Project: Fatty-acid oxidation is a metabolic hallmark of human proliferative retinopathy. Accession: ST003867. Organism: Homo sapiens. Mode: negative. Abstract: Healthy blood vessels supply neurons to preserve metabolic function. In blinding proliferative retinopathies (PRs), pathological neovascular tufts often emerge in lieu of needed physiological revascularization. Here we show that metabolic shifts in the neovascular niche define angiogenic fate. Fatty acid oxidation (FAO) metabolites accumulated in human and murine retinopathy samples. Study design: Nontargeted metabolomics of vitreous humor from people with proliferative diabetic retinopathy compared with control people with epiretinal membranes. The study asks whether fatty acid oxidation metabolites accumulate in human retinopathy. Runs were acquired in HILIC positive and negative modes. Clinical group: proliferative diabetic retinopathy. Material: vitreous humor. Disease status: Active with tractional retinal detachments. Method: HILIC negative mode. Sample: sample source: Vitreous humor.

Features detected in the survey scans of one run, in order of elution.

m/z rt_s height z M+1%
76.970 162 1.4e6 - -
277.177 163 1.7e5 - -
100.934 163 6.0e5 - -
180.053 163 5.8e5 - -
353.201 164 4.3e5 1 22
105.989 164 1.7e5 - -
197.068 164 1.2e6 - -
212.061 164 3.2e5 - -
337.206 164 2.8e5 1 12
297.139 164 1.8e5 - -
290.037 164 9.5e5 - -
119.017 164 8.2e5 - -
199.078 164 4.2e5 - -
201.136 164 1.9e5 - -
156.944 164 1.8e5 - -
342.159 165 1.9e6 1 13
117.069 165 3.7e5 - -
73.089 165 2.5e5 - -
175.036 165 2.5e5 - -
175.051 165 2.1e5 - -
316.117 165 1.7e5 - -
296.135 165 1.3e6 - -
255.133 165 9.4e5 1 15
212.086 165 6.0e5 - -
304.053 165 5.6e5 - -
170.080 165 5.4e5 1 6
156.064 165 2.9e5 - -
175.050 165 2.6e5 - -
310.133 165 1.6e5 - -
351.094 166 2.8e5 - -
238.067 166 1.8e5 - -
280.078 166 2.9e5 - -
76.970 166 1.1e6 - -
309.175 166 9.0e5 1 16
157.123 166 3.3e5 - -
202.054 167 1.9e5 - -
127.001 167 7.5e5 - -
114.056 167 6.8e5 - -
365.110 167 2.1e5 - -
318.102 167 1.6e5 - -
260.060 167 4.6e5 - -
175.035 167 2.6e5 - -
212.061 167 2.6e5 - -
157.033 167 1.9e5 - -
211.065 168 4.4e5 - -
246.061 168 2.9e5 - -
274.075 168 2.9e5 - -
220.065 168 2.3e5 - -
293.180 168 6.0e5 - -
89.024 168 2.0e6 - -
176.043 169 2.0e6 1 18
89.024 169 1.9e6 - -
200.989 169 1.8e6 - -
254.961 169 2.1e5 - -
215.104 169 2.1e5 - -
291.102 169 1.9e5 - -
383.120 169 1.9e5 - -
157.033 169 1.8e5 - -
102.056 169 1.0e6 - -
208.073 169 1.0e6 - -
205.054 169 2.3e5 - -
515.271 169 1.8e5 - -
247.062 170 1.8e5 - -
99.006 170 8.9e5 - -
416.270 170 3.1e5 - -
187.109 170 2.0e5 - -
250.108 170 1.8e5 - -
211.010 170 1.8e5 - -
334.144 170 1.8e5 - -
201.989 170 2.0e5 - -
233.046 170 1.9e5 - -
71.014 171 2.8e5 - -
175.035 171 2.5e5 - -
448.260 171 1.6e5 - -
432.265 171 2.2e5 - -
475.307 171 2.1e5 1 22
208.069 171 7.0e5 - -
176.984 171 5.3e5 - -
194.057 171 4.9e5 - -
493.318 171 3.0e5 1 29
130.087 171 7.0e5 - -
390.255 171 3.6e5 - -
471.245 171 2.9e5 1 27
306.149 171 1.7e5 - -
271.085 172 1.3e6 1 10
257.070 172 5.3e5 - -
195.051 172 3.6e5 - -
178.087 172 2.4e5 - -
117.001 172 1.9e5 - -
459.313 172 1.8e5 - -
433.297 172 1.1e6 1 22
119.017 172 8.7e5 - -
173.068 172 6.5e5 - -
326.128 172 3.2e5 - -
131.046 172 2.5e5 - -
132.067 172 1.7e5 - -
391.238 172 1.7e5 - -
127.051 172 4.9e5 - -
263.107 172 2.0e5 - -
100.497 172 2.5e5 - -
94.981 173 1.5e6 - -
89.024 173 1.6e6 - -
99.006 173 1.5e6 - -
141.011 173 9.9e5 - -
71.014 173 2.1e5 - -
420.265 173 1.7e5 - -
94.981 174 1.2e6 - -
340.144 174 2.3e5 - -
85.027 174 1.6e5 - -
449.292 174 4.8e5 1 25
168.064 174 4.8e5 - -
250.145 174 4.6e5 1 19
255.071 174 2.0e5 - -
581.371 174 1.6e5 - -
278.062 175 3.6e5 - -
427.219 175 3.3e5 1 12
182.044 175 3.0e5 - -
467.302 175 2.8e5 - -
267.091 175 2.5e5 - -
497.313 175 2.1e5 1 19
339.200 175 2.0e5 1 19
143.035 175 1.8e5 - -
418.249 175 1.5e5 - -
99.006 175 2.0e6 - -
184.059 175 8.2e5 - -
100.934 175 5.4e5 - -
169.017 175 3.1e5 - -
360.065 175 2.8e5 - -
89.024 175 1.3e6 - -
158.912 175 4.4e5 - -
481.318 175 2.4e5 - -
175.051 175 2.1e5 - -
554.372 175 2.0e5 - -
442.069 175 1.7e5 - -
253.075 175 3.6e5 - -
463.307 175 3.3e5 - -
508.317 175 3.0e5 - -
425.291 175 3.0e5 - -
286.105 175 2.8e5 - -
71.014 175 1.9e5 - -
492.286 176 2.6e5 - -
289.073 176 1.7e5 - -
482.302 176 2.3e5 - -
406.250 176 1.9e5 - -
233.013 176 3.5e5 - -
414.255 176 2.7e5 - -
551.359 176 2.0e5 - -
506.302 176 1.9e5 - -
278.154 176 1.6e5 - -
525.344 176 6.7e5 - -
499.329 176 3.1e5 - -
537.343 176 2.9e5 1 39
435.276 176 2.2e5 - -
235.112 176 2.1e5 - -
156.013 177 8.9e5 - -
194.053 177 3.9e5 - -
325.185 177 3.2e5 - -
408.284 177 2.9e5 - -
174.059 177 2.7e5 - -
99.006 177 1.9e6 1 6
526.346 177 2.1e5 - -
175.035 177 2.0e5 - -
127.051 177 1.9e6 1 6
299.117 177 7.5e5 - -
343.167 177 2.9e5 - -
76.970 177 2.8e5 - -
141.001 177 1.9e5 - -
192.070 178 5.0e5 - -
494.302 178 4.4e5 - -
311.169 178 4.1e5 1 13
512.331 178 3.0e5 - -
209.073 178 1.8e5 - -
148.999 178 1.6e5 - -
225.080 178 4.0e5 - -
383.193 178 3.6e5 1 29
303.005 178 2.7e5 - -
175.051 178 2.2e5 - -
209.066 178 5.8e5 - -
141.008 178 5.7e5 - -
291.058 179 2.2e5 - -
297.153 179 1.8e5 - -
209.055 179 8.5e5 - -
235.017 179 2.1e5 - -
141.011 179 2.0e6 - -
83.011 179 1.6e5 - -
141.006 180 2.7e5 - -
373.061 180 1.8e5 - -
467.011 180 1.7e5 - -
374.132 180 1.6e5 - -
99.006 180 2.0e6 - -
476.056 180 2.2e5 - -
331.000 180 1.9e5 - -
202.052 180 1.9e5 - -
246.981 181 2.2e5 - -
231.050 181 3.1e5 - -
232.043 181 1.9e5 - -
360.115 181 1.6e5 - -
394.053 181 3.1e5 - -
317.021 181 2.3e5 - -
312.050 182 3.8e5 - -
122.022 182 3.3e5 - -
407.129 182 6.3e5 1 24
339.167 182 2.8e5 - -
399.024 182 2.0e5 - -
143.991 182 2.0e5 - -
136.991 183 1.7e5 - -
369.175 183 2.1e5 - -
230.997 184 3.7e5 - -
182.082 184 2.3e5 - -
435.276 184 1.9e5 - -
266.067 184 1.8e5 - -
218.080 184 1.9e5 - -
82.003 184 1.9e5 - -
112.986 185 8.2e5 - -
574.088 185 3.5e5 - -
194.989 185 2.5e5 - -
190.051 185 1.6e5 - -
327.233 185 1.6e5 - -
232.059 185 2.5e5 - -
206.997 185 2.3e5 - -
656.093 185 2.0e5 - -
328.078 186 1.3e6 - -
410.081 186 1.1e6 1 23
492.084 186 7.1e5 - -
173.093 186 4.1e5 - -
223.009 186 2.1e5 - -
209.074 186 2.2e5 - -
82.003 186 2.1e5 - -
261.015 186 8.9e5 - -
107.050 186 6.7e5 - -
303.005 186 2.3e5 - -
147.045 186 7.6e5 - -
186.997 186 5.2e5 - -
303.233 186 2.3e5 - -
255.096 186 1.9e5 - -
329.082 186 1.8e5 - -
417.057 187 1.7e5 - -
99.006 187 2.0e6 - -
365.268 187 4.2e5 - -
195.025 187 4.0e5 - -
305.005 187 2.4e5 - -
107.050 187 1.3e6 - -
188.007 187 1.1e6 - -
190.006 187 5.9e5 - -
130.051 187 4.7e5 - -
385.008 187 1.9e5 - -
739.003 187 1.7e5 - -
281.249 188 1.2e6 1 19
252.047 188 8.6e5 - -
212.055 188 2.3e5 - -
267.091 188 2.2e5 - -
447.272 188 1.7e5 - -
269.010 188 1.5e6 1 6
416.053 188 8.4e5 - -
79.957 188 3.1e5 - -
110.119 188 2.6e5 - -
662.064 188 2.4e5 - -
701.027 188 2.3e5 - -
374.043 188 1.9e5 - -
334.050 188 1.0e6 - -
498.056 188 5.9e5 - -
217.018 188 1.9e5 - -
413.003 188 1.8e5 - -
154.947 188 1.7e5 - -
292.011 188 1.6e5 - -
199.070 189 1.6e5 - -
307.228 189 1.9e5 - -
212.064 189 4.1e5 - -
580.060 190 3.3e5 - -
363.252 190 1.9e5 - -
289.166 190 3.2e5 - -
691.388 190 1.7e5 - -
138.023 190 2.8e5 - -
71.014 190 1.6e5 - -
337.236 191 5.7e5 - -
279.233 191 5.3e5 - -
173.991 191 1.7e5 - -
194.053 191 3.7e5 - -
93.034 191 2.8e5 - -
224.057 191 2.6e5 - -
253.217 191 1.6e5 - -
203.002 191 1.1e6 - -
442.271 191 1.9e5 - -
140.994 191 3.1e5 - -
144.024 191 2.2e5 - -
309.171 191 2.0e5 - -
236.093 192 3.4e5 - -
423.124 192 2.3e5 - -
485.025 192 1.7e5 - -
171.027 192 2.4e5 - -
390.254 192 2.2e5 - -
306.149 192 1.9e5 - -
293.176 192 1.6e5 - -
73.029 192 1.6e5 - -
192.981 192 4.5e5 - -
419.239 192 3.1e5 - -
141.036 192 2.8e5 - -
338.240 192 1.8e5 - -
225.024 192 5.5e5 - -
161.046 193 3.0e5 - -
230.013 193 3.0e5 - -
592.029 193 1.9e5 - -
212.089 193 1.8e5 - -
292.011 193 1.7e5 - -
467.011 193 1.6e5 - -
190.966 193 7.6e5 - -
581.371 193 1.8e5 - -
277.028 193 1.3e6 - -
305.042 193 3.5e5 - -
214.082 193 3.3e5 - -
119.035 193 2.2e5 - -
635.043 193 2.2e5 - -
496.090 193 1.8e5 - -
142.026 193 1.7e5 - -
130.087 193 4.5e5 - -
510.025 194 2.6e5 - -
339.050 194 2.4e5 - -
214.079 194 2.2e5 - -
271.062 194 2.2e5 - -
414.087 194 1.6e5 - -
168.078 194 9.3e5 - -
250.081 194 6.7e5 - -
492.990 194 4.6e5 - -
332.084 194 2.3e5 - -
605.041 194 2.2e5 - -
509.022 195 1.8e6 - -
673.030 195 4.2e5 - -
439.307 195 2.1e5 - -
486.315 195 1.9e5 - -
171.139 195 1.8e5 - -
195.078 195 1.8e5 - -
188.104 195 1.7e5 - -
212.065 195 4.0e5 - -
365.223 195 3.9e5 - -
731.037 195 3.3e5 - -
499.328 195 2.4e5 - -
428.023 195 4.0e5 - -
225.080 195 3.6e5 - -
227.202 195 2.8e5 - -
127.996 195 1.7e5 - -
285.047 195 1.7e5 - -
508.317 195 1.6e5 - -
257.046 195 1.1e6 - -
455.014 195 8.0e5 - -
471.034 195 5.6e5 - -
136.992 195 3.4e5 - -
567.029 195 3.3e5 - -
374.015 195 2.1e5 - -
278.154 195 1.8e5 - -
510.296 195 1.7e5 - -
141.028 196 5.7e5 - -
214.079 196 2.0e5 - -
195.100 196 8.7e5 - -
113.097 197 9.1e5 - -
216.034 197 5.3e5 - -
346.019 197 4.6e5 - -
173.987 197 2.9e5 - -
209.004 197 9.7e5 - -
140.963 197 5.0e5 - -
212.064 197 4.4e5 - -
82.003 197 2.1e5 - -
263.107 197 1.9e5 - -
489.284 197 1.7e5 - -
307.068 197 1.6e5 - -
413.004 197 1.6e5 - -
375.065 197 2.1e5 - -
701.027 198 2.0e5 - -
110.976 198 3.1e5 - -
249.977 198 2.9e5 - -
293.062 198 2.4e5 - -
87.009 198 1.9e5 - -
441.034 198 7.1e5 - -
212.086 198 3.7e5 - -
457.069 198 2.1e5 - -
367.089 198 1.9e5 - -
203.083 199 1.7e6 1 15
307.028 199 8.6e5 - -
359.032 199 8.5e5 - -
285.086 199 8.1e5 1 9
195.051 199 2.5e5 - -
171.027 199 2.0e5 - -
209.073 199 1.7e5 - -
649.032 199 2.9e5 - -
199.170 199 2.5e5 - -
486.315 200 2.0e5 - -
177.047 200 2.1e5 - -
232.028 200 1.8e5 - -
165.042 200 9.1e5 - -
687.048 201 1.7e5 - -
715.042 201 2.0e6 1 23
591.026 201 9.7e5 - -
142.022 201 7.0e5 - -
574.995 201 5.0e5 - -
635.043 201 3.2e5 - -
169.017 201 3.0e5 - -
119.035 201 1.9e5 - -
180.034 201 1.9e5 - -
70.340 201 1.7e5 - -
739.003 201 3.2e5 - -
235.112 201 1.9e5 - -
